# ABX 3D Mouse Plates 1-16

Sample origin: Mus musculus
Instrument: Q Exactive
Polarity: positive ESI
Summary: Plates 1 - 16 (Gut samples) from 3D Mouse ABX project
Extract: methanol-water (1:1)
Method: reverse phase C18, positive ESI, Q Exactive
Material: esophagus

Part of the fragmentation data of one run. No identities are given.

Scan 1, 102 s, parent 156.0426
72.938 (39), 74.097 (17), 90.948 (13), 94.951 (2), 96.969 (2), 113.964 (40), 130.063 (12), 131.975 (23), 132.959 (3), 132.978 (2), 147.853 (2), 156.043 (100)

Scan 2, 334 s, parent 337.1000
54.004 (2), 92.898 (3), 160.029 (3), 337.105 (100)

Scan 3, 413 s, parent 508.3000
88.040 (100), 155.010 (26)

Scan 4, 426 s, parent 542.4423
181.218 (4), 215.129 (93), 252.930 (4), 283.263 (100), 542.442 (24)

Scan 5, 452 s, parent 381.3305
54.988 (4), 58.015 (3), 72.968 (4), 78.066 (4), 129.048 (17), 145.043 (33), 184.075 (9), 219.945 (5), 381.331 (100)

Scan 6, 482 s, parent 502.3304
73.935 (5), 86.097 (32), 121.056 (5), 138.119 (4), 163.016 (7), 264.269 (100), 354.433 (5), 502.328 (20)

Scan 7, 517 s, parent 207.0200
115.964 (100), 116.972 (6), 133.975 (33), 165.114 (5), 165.991 (7), 184.002 (11)

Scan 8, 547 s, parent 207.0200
115.964 (100), 116.973 (5), 133.975 (36), 165.114 (5), 165.991 (6), 184.002 (11)

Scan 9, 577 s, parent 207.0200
115.964 (100), 116.972 (6), 133.975 (35), 165.113 (6), 165.992 (7), 184.002 (11)

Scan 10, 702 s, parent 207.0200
115.964 (100), 124.087 (9), 133.975 (41), 165.114 (12), 165.991 (7), 184.002 (16)
